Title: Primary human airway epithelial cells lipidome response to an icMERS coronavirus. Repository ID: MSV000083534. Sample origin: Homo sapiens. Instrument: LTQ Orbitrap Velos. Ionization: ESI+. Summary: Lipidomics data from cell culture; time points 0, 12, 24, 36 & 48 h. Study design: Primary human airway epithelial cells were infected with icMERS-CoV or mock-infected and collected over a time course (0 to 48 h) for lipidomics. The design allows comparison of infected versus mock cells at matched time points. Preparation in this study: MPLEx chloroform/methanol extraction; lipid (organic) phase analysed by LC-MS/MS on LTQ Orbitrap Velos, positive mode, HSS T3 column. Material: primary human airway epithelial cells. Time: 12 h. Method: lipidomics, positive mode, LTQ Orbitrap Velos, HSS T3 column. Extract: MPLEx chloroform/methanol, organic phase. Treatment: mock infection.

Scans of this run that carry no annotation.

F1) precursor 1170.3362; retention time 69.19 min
919.815,100
1154.099,18
609.626,17
1111.221,16
985.507,13
1110.366,13
937.826,13
568.675,12
566.690,11
601.340,10

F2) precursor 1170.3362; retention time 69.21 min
1152.447,100
890.203,33
1153.185,33
1109.785,30
830.942,27
935.918,24
808.607,23
1052.661,21
689.842,19
618.906,16

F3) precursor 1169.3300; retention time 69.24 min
1151.251,100
1109.563,29
1075.402,15
582.635,14
1093.258,14
902.481,13
560.660,13
1133.405,12
981.302,11
592.683,11

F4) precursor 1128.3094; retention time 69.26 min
429.131,100
355.082,92
430.160,89
356.080,53
281.071,46
503.323,37
341.099,34
504.210,29
1111.580,21
342.122,20

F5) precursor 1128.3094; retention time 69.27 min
429.125,100
355.069,69
341.109,34
281.116,27
503.171,24
267.073,18
1111.345,15
1095.230,10
1110.158,8
577.295,8

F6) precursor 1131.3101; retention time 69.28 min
430.165,100
429.116,84
431.127,76
355.091,75
1114.366,64
357.197,53
356.097,47
341.182,39
432.250,39
579.983,34

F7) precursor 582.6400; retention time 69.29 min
563.947,100
353.657,6
564.888,4

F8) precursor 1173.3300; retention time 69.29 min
920.701,100
921.762,97
547.349,65
593.641,57
580.784,48
919.813,47
1148.344,35
1076.268,28
1085.298,25
751.727,20

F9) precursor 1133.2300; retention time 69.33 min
580.637,100
581.640,97
553.609,87
552.606,86
296.330,9

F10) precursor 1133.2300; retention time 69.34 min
580.752,100
581.729,93
552.708,88
553.720,85
582.390,4

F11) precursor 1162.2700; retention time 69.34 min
581.640,100
582.644,53
580.637,52

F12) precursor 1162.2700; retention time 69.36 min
581.748,100
580.802,51
582.693,46

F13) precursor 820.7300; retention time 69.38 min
549.575,100
548.563,81
803.834,70
523.564,53
522.575,48
577.607,43
575.609,38
521.550,36
576.600,30
547.575,27

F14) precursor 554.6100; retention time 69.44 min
554.613,100
297.334,39
296.331,28
535.600,19
536.603,6
298.337,5
301.329,5
300.325,3

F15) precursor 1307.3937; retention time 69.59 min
1290.369,100
1248.418,59
355.166,42
721.685,42
682.295,39
1177.151,32
1291.473,29
1246.828,28
311.205,25
1264.805,24

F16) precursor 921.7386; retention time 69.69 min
904.894,100
903.918,49
599.679,39
600.702,36
902.764,25
888.872,22
624.649,21
652.705,19
552.768,18
601.766,18

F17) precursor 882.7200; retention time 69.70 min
865.857,100
865.025,43
561.529,36
824.934,32
797.802,28
847.973,27
573.626,24
613.699,18
587.676,17
609.687,12

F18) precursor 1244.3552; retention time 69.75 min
1227.471,100
585.664,64
1236.453,57
616.569,52
641.682,31
664.713,29
665.817,25
643.632,22
580.755,22
848.830,22

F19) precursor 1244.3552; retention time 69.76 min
1226.097,100
664.974,58
682.875,54
641.650,37
656.505,34
1160.017,34
990.694,34
1184.851,33
616.592,30
1216.408,28

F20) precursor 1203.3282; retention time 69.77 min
429.167,100
355.198,81
430.148,57
431.191,46
505.257,46
281.150,45
503.233,39
341.074,38
504.228,31
356.211,28

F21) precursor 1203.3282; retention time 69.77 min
429.209,100
430.147,57
355.108,57
503.181,57
281.147,40
341.140,38
356.147,34
504.187,29
1185.434,16
1186.520,16

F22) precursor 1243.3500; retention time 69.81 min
1225.148,100
1200.521,91
656.708,81
520.383,78
1170.307,71
640.728,58
1197.259,52
1156.972,51
1226.033,48
707.360,46

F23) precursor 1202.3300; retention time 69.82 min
429.168,100
355.105,88
281.064,52
503.194,50
341.004,42
1185.328,12
267.070,12
324.985,11
1169.485,11
622.847,8

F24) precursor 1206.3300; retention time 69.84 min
505.322,100
357.174,74
431.194,73
430.211,72
429.261,70
356.230,66
504.221,63
1206.322,61
341.153,60
355.176,59

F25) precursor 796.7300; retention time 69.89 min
551.586,100
550.605,78
496.535,57
523.564,55
497.534,52
525.581,41
524.587,38
522.614,38
579.613,27
779.822,26

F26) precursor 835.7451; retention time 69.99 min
779.752,100
776.759,22
817.826,20
818.818,10
521.649,7
723.835,7
775.674,6
549.612,5
780.693,5
564.607,5

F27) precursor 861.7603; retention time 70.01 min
843.999,100
844.928,99
801.938,23
774.505,23
826.966,22
843.072,20
802.955,20
589.720,19
777.035,16
588.610,15

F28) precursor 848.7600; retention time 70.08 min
577.600,100
576.643,84
549.582,64
548.599,58
831.855,52
575.698,28
547.633,18
550.598,16
551.596,15
603.619,14

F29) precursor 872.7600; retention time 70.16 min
575.597,100
601.623,88
573.634,85
855.825,77
837.836,11
547.571,10
603.605,9
549.633,5
550.645,4
551.595,4

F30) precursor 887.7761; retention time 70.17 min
870.017,100
827.994,72
870.980,43
869.303,32
800.397,17
829.984,16
635.500,16
827.023,13
851.965,13
852.932,11

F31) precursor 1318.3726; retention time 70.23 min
1302.460,100
1304.562,33
713.780,29
756.970,27
1275.518,26
613.798,26
1058.798,25
742.888,21
1188.021,21
825.598,20

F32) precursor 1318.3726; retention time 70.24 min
1300.321,100
713.781,44
1303.095,23
980.193,21
1272.874,20
1279.853,19
1121.025,17
692.059,17
1183.630,15
1033.085,14

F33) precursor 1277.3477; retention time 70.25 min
355.117,100
429.175,84
281.058,45
341.038,43
357.081,42
503.165,41
356.143,36
430.210,36
431.165,29
342.010,21

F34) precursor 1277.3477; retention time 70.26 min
429.115,100
355.099,90
503.128,47
430.072,46
356.138,45
281.072,37
504.184,35
341.087,33
1244.404,15
282.117,15

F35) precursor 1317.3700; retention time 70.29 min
1299.399,100
1259.673,49
1089.187,42
1140.131,28
1255.560,28
718.961,25
571.589,23
1213.054,20
705.436,19
756.805,18

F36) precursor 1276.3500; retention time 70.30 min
429.128,100
355.095,86
503.103,50
281.059,37
341.039,34
325.055,12
577.261,8
326.994,7
415.151,7
1259.384,6

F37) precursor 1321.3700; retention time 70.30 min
1303.448,100
1159.883,76
986.053,52
1163.493,50
1042.113,44
1067.861,32
1292.245,32
721.663,32
976.135,29
525.675,28

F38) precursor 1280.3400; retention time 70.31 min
355.185,100
431.227,69
343.103,64
429.167,54
281.129,53
356.081,49
503.169,47
504.353,47
505.231,44
432.251,38

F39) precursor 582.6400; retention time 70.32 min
563.903,100
564.892,7

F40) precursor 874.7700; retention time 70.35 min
857.897,100
577.647,52
576.657,48
575.636,47
603.646,46
602.681,38
574.658,31
601.664,17
839.918,15
573.630,9

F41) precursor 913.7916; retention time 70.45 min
896.035,100
896.929,47
866.722,28
895.114,26
850.814,24
853.958,20
820.682,14
828.825,13
880.171,13
834.739,12

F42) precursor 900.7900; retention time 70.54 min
883.917,100
603.633,27
601.632,27
602.636,22
576.618,19
577.619,18
600.633,16
629.649,15
883.229,14
628.667,12

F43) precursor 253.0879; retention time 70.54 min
180.153,100
235.186,58
196.175,46
138.116,41
181.164,37
195.048,37
153.099,30
236.189,27
140.126,20
59.070,15

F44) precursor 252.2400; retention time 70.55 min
180.188,100
153.155,33
140.168,24
195.216,10
180.795,9
155.182,7
113.117,4

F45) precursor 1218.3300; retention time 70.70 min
609.672,100
610.675,51
608.668,49

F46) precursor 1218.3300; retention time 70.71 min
609.797,100
608.879,54
610.751,52

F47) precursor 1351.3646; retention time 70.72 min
429.147,100
355.148,85
341.060,55
503.309,45
430.138,40
356.164,30
431.189,28
357.210,26
281.003,20
325.016,18

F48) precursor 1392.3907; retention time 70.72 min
575.974,100
806.790,98
1190.213,83
1345.474,62
1092.206,61
1332.500,60
1142.457,55
1357.546,53
1162.429,46
1148.989,42

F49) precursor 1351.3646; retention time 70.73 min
429.129,100
355.099,79
341.094,55
503.143,42
430.166,36
356.142,26
281.056,22
504.234,19
342.118,14
1318.082,14

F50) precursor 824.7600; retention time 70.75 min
551.620,100
524.596,89
579.637,88
550.633,79
525.592,79
578.642,63
807.903,29
523.622,28
552.629,26
553.628,25

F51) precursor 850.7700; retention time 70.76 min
550.648,100
551.619,98
577.658,47
579.645,45
833.896,41
578.675,40
605.665,36
576.662,33
549.702,31
604.657,26

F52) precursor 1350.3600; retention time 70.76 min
429.112,100
355.044,90
341.076,41
503.172,35
281.056,24
324.954,15
327.034,9
1316.611,9
1317.506,8
369.178,6

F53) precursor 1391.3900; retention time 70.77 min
1373.472,100
1035.298,56
1237.692,50
783.958,36
994.141,33
779.797,30
1248.623,29
1383.390,29
1205.286,26
1182.230,23

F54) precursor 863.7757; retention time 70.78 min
845.919,100
846.957,98
577.708,44
807.833,36
549.659,35
565.582,32
590.748,31
578.607,28
845.008,28
591.699,28

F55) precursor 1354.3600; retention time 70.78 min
355.259,100
431.204,94
430.274,93
429.216,78
357.121,75
341.138,65
504.248,48
356.159,43
505.229,41
342.377,39

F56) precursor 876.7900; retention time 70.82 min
577.635,100
576.686,99
605.628,52
604.698,44
859.919,44
575.668,33
603.708,13
858.925,4
578.609,4

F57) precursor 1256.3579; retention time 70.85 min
669.758,100
1238.307,98
1239.451,89
608.829,85
652.694,62
653.637,60
648.781,37
681.722,36
1240.827,36
1196.479,27

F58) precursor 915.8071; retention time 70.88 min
898.948,100
898.019,56
855.828,30
897.034,24
616.760,20
615.727,19
859.927,16
830.955,11
859.267,11
644.745,10

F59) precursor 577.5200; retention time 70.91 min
265.256,100
239.209,43
340.318,36
339.328,27
313.295,25
247.230,25
321.300,22
237.201,18
266.247,17
238.227,14

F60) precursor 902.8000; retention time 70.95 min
603.682,100
885.943,83
602.707,81
604.669,46
605.667,46
601.684,27
885.113,15
867.953,13
631.699,12
576.689,11

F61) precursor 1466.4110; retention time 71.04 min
1449.644,100
1213.975,49
873.602,35
875.754,34
562.158,30
1045.244,27
1408.337,22
499.974,22
1094.125,21
835.769,21

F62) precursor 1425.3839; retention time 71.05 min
429.118,100
355.145,89
430.181,69
341.129,54
503.256,52
431.171,32
415.183,29
326.937,23
356.116,22
1393.468,20

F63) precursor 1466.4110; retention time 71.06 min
1421.251,100
785.691,94
1362.661,94
863.861,82
879.888,78
932.891,77
1434.387,58
1280.564,55
860.100,52
1406.998,49

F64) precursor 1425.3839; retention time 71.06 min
429.100,100
355.167,72
341.046,47
503.124,41
504.307,37
430.088,35
356.209,27
325.104,21
1391.979,13
342.067,11

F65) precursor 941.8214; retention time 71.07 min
924.110,100
925.040,55
882.054,47
923.102,28
622.824,18
856.954,15
906.271,13
884.037,12
881.269,12
617.797,10

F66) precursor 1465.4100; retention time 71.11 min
1447.447,100
1405.340,97
1448.518,56
1435.015,55
1421.675,42
1402.681,36
901.167,33
1429.832,30
846.957,30
1260.397,29

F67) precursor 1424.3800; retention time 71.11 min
429.101,100
355.047,63
503.133,47
340.980,37
324.953,15
1391.525,10
326.994,9
415.129,9
577.218,7
1390.901,6

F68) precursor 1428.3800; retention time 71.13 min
355.118,100
429.194,75
357.125,75
431.171,61
504.205,54
341.048,50
430.155,50
356.157,37
505.143,29
432.123,26

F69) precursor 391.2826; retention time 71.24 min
279.127,100
149.003,98
113.084,32
167.008,22
261.210,18
71.088,14
373.404,4

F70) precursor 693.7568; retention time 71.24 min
300.325,100
356.388,87
357.390,49
171.112,31
301.327,29
184.072,28
216.233,26
106.904,22
593.886,21
366.290,20

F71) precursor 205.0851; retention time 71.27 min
149.032,100
163.089,51
188.219,30
145.074,9
147.191,7
101.085,7
170.087,7
105.010,6
164.022,6
95.129,5

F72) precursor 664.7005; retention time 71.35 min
356.388,100
352.392,49
496.267,44
338.377,19
495.264,19
440.205,15
439.202,12
328.356,11
646.725,9
552.333,7

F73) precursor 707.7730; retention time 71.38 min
689.847,100
690.811,80
356.416,24
672.915,22
689.099,18
227.169,17
328.409,17
184.164,14
647.508,13
649.929,12

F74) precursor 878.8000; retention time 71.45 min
579.625,100
578.675,100
605.663,46
604.663,35
577.701,32
861.955,29
603.686,10
580.282,5
606.661,3

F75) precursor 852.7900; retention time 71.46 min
579.639,100
578.667,83
553.624,59
552.650,56
577.682,23
551.663,21
835.922,14
607.682,5
550.702,4
606.684,3

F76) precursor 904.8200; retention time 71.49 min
604.689,100
605.634,99
603.682,30
887.992,30
606.434,5
887.126,4

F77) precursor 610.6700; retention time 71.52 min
591.902,100
592.863,10

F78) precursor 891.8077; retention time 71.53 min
873.958,100
592.698,64
874.980,56
577.630,52
603.673,49
591.579,47
635.827,32
609.690,31
618.738,21
578.656,18

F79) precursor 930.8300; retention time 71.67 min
913.992,100
630.709,98
631.690,97
604.700,54
605.670,48
629.775,33
913.082,27
603.712,26
895.993,14
632.703,11

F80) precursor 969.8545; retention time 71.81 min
952.101,100
953.059,41
910.099,28
650.772,27
951.173,27
649.820,14
934.240,10
909.111,10
911.940,9
885.000,8

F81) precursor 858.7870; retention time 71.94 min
575.594,100
601.550,96
840.974,89
841.859,35
828.825,17
602.594,15
823.188,13
840.025,12
799.014,11
588.677,10

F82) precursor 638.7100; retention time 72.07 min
619.978,100
620.907,10

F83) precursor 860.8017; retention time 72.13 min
267.267,100
323.329,32
677.280,16
162.135,13
441.974,12
353.870,12
499.400,12
185.779,11

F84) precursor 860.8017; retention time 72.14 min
843.924,100
842.984,53
587.694,35
563.640,24
561.680,21
589.712,21
575.534,17
602.685,14
604.781,13
825.943,11

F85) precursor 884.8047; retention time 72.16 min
599.631,100
627.667,94
601.644,87
600.648,75
628.676,71
602.642,53
573.637,14
577.662,10
605.656,10
579.689,9

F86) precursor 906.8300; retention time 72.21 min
606.700,100
607.665,97
605.723,79
604.698,51
889.986,32
578.669,18
579.677,18
633.716,17
603.718,15
632.720,14

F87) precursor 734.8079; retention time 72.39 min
717.880,100
717.119,22
356.413,8
370.459,8
716.179,5

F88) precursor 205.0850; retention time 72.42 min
149.093,100
163.091,87
188.192,23
104.102,23
105.097,20
164.110,18
135.091,12
121.094,10
172.176,6
171.165,6

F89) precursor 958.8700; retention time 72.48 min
942.018,100
657.742,37
659.735,31
658.748,28
656.756,27
606.718,25
607.706,20
941.091,20
924.011,15
605.700,11

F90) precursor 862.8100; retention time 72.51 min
563.579,100
845.887,83
845.000,68
577.482,51
594.843,47
589.616,45
605.669,30
603.700,28
844.136,25
604.698,22

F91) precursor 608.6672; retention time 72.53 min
590.825,100
591.798,41
352.484,23
296.384,18

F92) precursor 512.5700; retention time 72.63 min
358.394,100
357.391,97
356.388,22
340.384,6
339.380,5

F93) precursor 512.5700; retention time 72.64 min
358.411,100
359.052,6

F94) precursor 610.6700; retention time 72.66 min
591.892,100
592.904,11
355.112,5

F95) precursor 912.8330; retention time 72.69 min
655.683,100
629.674,22
895.966,13
895.169,9
627.666,8
240.262,6
628.670,4
656.718,4
894.128,4

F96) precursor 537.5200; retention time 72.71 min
520.122,100
504.170,29
281.174,29
282.163,17
297.270,6
225.192,5
521.017,5

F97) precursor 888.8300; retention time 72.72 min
871.969,100
589.633,91
871.078,49
631.670,27
615.708,25
603.724,23
563.608,21
630.625,18
591.682,14
870.180,14

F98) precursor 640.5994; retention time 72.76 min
621.703,100
325.366,70
106.904,64
168.130,49
173.951,48
237.185,39
110.036,39

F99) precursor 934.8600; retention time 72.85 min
633.704,100
635.703,96
634.712,83
632.700,74
607.673,55
917.997,54
606.678,53
661.730,45
578.631,35
660.733,34

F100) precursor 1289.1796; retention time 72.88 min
1271.332,100
679.050,20
1272.125,19
1015.744,18
680.801,14
1229.635,12
1170.087,12
951.226,12
1023.225,11
1083.668,11
